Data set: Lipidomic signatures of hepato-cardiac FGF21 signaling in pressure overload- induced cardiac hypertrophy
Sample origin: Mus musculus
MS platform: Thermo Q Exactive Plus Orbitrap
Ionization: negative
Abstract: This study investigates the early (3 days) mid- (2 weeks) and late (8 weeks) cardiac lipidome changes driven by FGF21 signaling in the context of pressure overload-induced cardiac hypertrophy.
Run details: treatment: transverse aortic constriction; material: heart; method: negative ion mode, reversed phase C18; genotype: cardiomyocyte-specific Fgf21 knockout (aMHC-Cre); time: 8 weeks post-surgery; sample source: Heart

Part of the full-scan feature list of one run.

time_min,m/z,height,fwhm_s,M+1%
0.97,538.3153,4.1e5,5,26
0.97,161.8928,3.7e5,7,-
0.97,722.1228,6.2e4,3,-
0.99,614.3471,3.3e5,3,34
0.99,504.3100,2.6e5,7,-
0.99,241.1807,1.5e5,4,-
0.99,678.3092,1.4e5,5,-
0.99,713.2607,8.6e4,6,-
0.99,556.3259,8.0e4,3,-
1.00,337.2062,9.1e4,5,-
1.01,267.1968,1.3e5,4,-
1.02,422.3282,3.6e5,5,29
1.02,297.2437,3.0e5,5,22
1.02,486.3439,1.6e5,4,37
1.04,514.3202,3.0e5,7,19
1.04,245.8945,2.4e5,15,-
1.04,526.2943,2.4e5,4,28
1.04,528.2735,1.7e5,3,-
1.04,183.9161,1.6e5,16,-
1.04,176.8582,7.4e4,8,-
1.04,376.8362,6.3e4,16,-
1.05,258.9008,3.9e5,16,-
1.05,526.3152,3.6e5,4,30
1.05,488.3046,3.4e5,4,-
1.05,468.3332,2.3e5,4,-
1.05,218.8772,1.3e5,22,-
1.05,534.2162,6.2e4,4,-
1.07,590.3469,3.7e5,7,30
1.07,536.2997,2.3e5,5,36
1.07,198.9034,2.3e5,15,-
1.07,349.8171,8.6e4,11,-
1.08,250.1448,1.1e5,5,-
1.10,178.8577,1.6e5,9,-
1.12,249.1495,1.4e5,3,-
1.12,623.1585,1.0e5,7,-
1.12,176.8581,6.1e4,5,-
1.13,737.1366,8.3e4,7,-
1.13,201.8790,7.8e4,15,-
1.15,929.5647,3.5e5,4,-
1.15,564.2040,2.1e5,4,32
1.15,613.2067,1.8e5,4,-
1.15,959.6112,1.7e5,7,-
1.15,567.2011,1.4e5,5,-
1.15,532.2659,8.9e4,4,-
1.15,612.2088,8.4e4,4,-
1.20,624.3522,1.4e5,5,-
1.20,460.2837,1.2e5,4,-
1.21,689.2595,2.9e5,6,50
1.21,530.3023,2.2e5,5,19
1.21,557.3210,1.7e5,6,-
1.21,608.3185,1.5e5,5,-
1.21,321.2203,1.5e5,16,-
1.21,1061.6800,8.7e4,6,-
1.21,269.2123,6.6e4,7,-
1.21,579.0278,6.0e4,36,-
1.21,230.9879,6.0e4,10,-
1.23,688.2617,3.6e5,5,-
1.23,158.0810,3.4e5,92,-
1.23,643.2541,1.6e5,3,-
1.23,762.6009,1.2e5,6,51
1.23,839.6191,1.1e5,5,66
1.23,341.0041,1.0e5,10,-
1.23,481.3032,1.0e5,4,-
1.23,355.0204,9.3e4,5,-
1.23,444.3334,8.5e4,4,-
1.23,257.0050,6.5e4,26,-
1.23,169.0069,6.4e4,5,-
1.23,529.0308,6.2e4,48,-
1.25,161.8928,3.3e5,12,-
1.27,178.8573,9.5e4,4,-
1.27,536.3000,8.5e4,5,-
1.28,506.3251,1.2e5,5,-
1.29,281.2488,3.8e5,4,15
1.29,295.2280,2.2e5,4,-
1.29,470.3488,1.0e5,4,-
1.32,304.8660,1.1e5,25,-
1.32,562.3156,7.7e4,5,-
1.33,390.2690,2.2e5,4,-
1.33,584.3576,2.0e5,5,-
1.33,381.1961,9.2e4,4,-
1.33,241.8252,6.6e4,25,-
1.34,180.8585,2.1e5,25,-
1.36,228.8533,7.3e4,23,-
1.36,176.8582,6.9e4,15,-
1.36,337.8560,6.8e4,23,-
1.36,206.8500,6.3e4,26,-
1.37,524.3360,3.4e5,5,25
1.37,450.3594,1.6e5,4,24
1.37,178.8577,1.2e5,8,-
1.37,592.3626,1.1e5,9,-
1.37,182.8556,6.8e4,24,-
1.41,520.3047,6.2e4,4,-
1.43,248.8256,3.7e5,25,-
1.43,526.3518,3.3e5,6,28
1.43,459.2944,1.1e5,7,30
1.43,494.3258,8.7e4,6,-
1.47,245.8242,3.6e5,25,-
1.47,171.8842,1.5e5,25,-
1.47,180.9724,1.3e5,15,-
1.48,161.8928,3.5e5,11,-
1.48,218.8772,1.2e5,12,-
1.49,173.8813,6.1e4,23,-
1.50,552.3678,8.5e4,5,-
1.51,466.2940,1.6e5,4,-
1.51,179.8591,8.2e4,23,-
1.51,301.8664,7.6e4,23,-
1.52,176.8583,7.3e4,5,-
1.53,334.8556,3.7e5,25,-
1.53,335.8567,2.3e5,25,-
1.53,210.8479,7.8e4,18,-
1.54,333.8566,3.3e5,25,-
1.54,216.8531,2.7e5,21,-
1.54,330.8576,2.6e5,25,13
1.54,177.8589,1.2e5,25,-
1.54,197.8513,9.4e4,23,-
1.56,242.8233,3.7e5,25,-
1.56,207.8777,1.3e5,24,-
1.56,247.8237,1.2e5,24,-
1.58,195.8543,7.8e4,23,-
1.59,161.8844,3.9e5,35,-
1.59,161.8928,3.2e5,4,-
1.59,210.8478,7.3e4,4,-
1.60,184.8887,4.0e5,29,-
1.60,218.8772,1.1e5,5,-
1.60,341.8845,7.8e4,25,-
1.60,176.8583,6.9e4,5,-
1.61,178.8577,1.3e5,16,-
1.61,245.8159,6.0e4,25,-
1.62,217.8776,2.8e5,25,-
1.62,338.8580,2.1e5,26,-
1.63,198.9034,3.1e5,25,-
1.63,161.9124,1.2e5,24,-
1.64,184.8629,1.3e5,25,-
1.64,297.2437,7.6e4,5,-
1.66,652.3836,1.4e5,6,37
1.66,377.1432,8.8e4,3,-
1.69,717.2912,3.2e5,6,40
1.69,716.2933,2.9e5,6,-
1.69,636.3499,1.4e5,4,-
1.71,682.3398,3.7e5,6,43
1.71,859.5882,3.3e5,6,72
1.71,585.3520,2.0e5,6,25
1.71,558.3336,2.0e5,6,37
1.71,283.2644,1.4e5,6,-
1.71,762.6007,1.2e5,6,-
1.71,839.6194,1.0e5,6,71
1.71,671.2858,9.3e4,5,-
1.71,819.2169,6.5e4,6,-
1.71,218.1292,6.3e4,12,-
1.71,666.3998,5.9e4,6,-
1.73,508.3309,2.1e5,6,-
1.73,820.2148,6.1e4,5,-
1.73,419.0327,5.9e4,10,-
1.74,450.2995,6.2e4,7,-
1.76,161.8844,3.8e5,8,-
1.76,192.8895,3.1e5,85,-
1.76,594.3782,2.6e5,5,34
1.76,564.3310,2.5e5,5,26
1.77,337.8559,7.0e4,83,-
1.80,258.9008,3.9e5,9,-
1.80,427.1586,2.6e5,4,-
1.80,443.1536,2.2e5,4,-
1.80,505.1133,9.3e4,4,-
1.80,328.2370,8.8e4,3,-
1.80,578.3467,6.2e4,5,-
1.81,499.1147,6.4e4,3,-
1.82,330.8575,2.5e5,13,-
1.82,583.2567,6.4e4,3,-
1.85,176.8582,7.0e4,8,-
1.90,212.9973,6.1e4,14,-
1.92,507.1497,4.1e5,4,20
1.92,504.1508,2.7e5,4,-
1.92,505.1491,2.4e5,4,-
1.92,150.8883,2.3e5,6,-
1.92,506.1507,1.9e5,4,-
1.92,227.9066,1.6e5,187,-
1.92,503.1497,1.5e5,4,-
1.92,178.8577,1.5e5,15,-
1.92,445.1903,1.4e5,4,-
1.92,236.9299,1.2e5,7,-
1.92,152.8853,9.9e4,5,-
1.92,161.8883,9.7e4,6,-
1.92,429.1956,9.3e4,3,-
1.92,196.8780,6.5e4,6,-
1.92,163.8885,6.2e4,6,-
1.93,198.8636,3.8e5,30,-
1.93,161.8928,3.5e5,23,-
1.93,501.1516,1.8e5,4,-
1.93,244.9036,1.1e5,27,-
1.93,473.2830,8.6e4,5,-
1.93,162.8873,8.2e4,7,-
1.93,233.9303,8.1e4,5,-
1.93,291.0074,8.1e4,23,-
1.94,176.8582,6.8e4,6,-
1.94,273.0169,6.5e4,23,-
1.96,403.1587,2.0e5,4,-
1.96,419.1539,1.4e5,5,-
1.97,303.2334,1.0e5,5,-
1.97,481.1130,7.5e4,3,-
1.99,176.8583,6.6e4,8,-
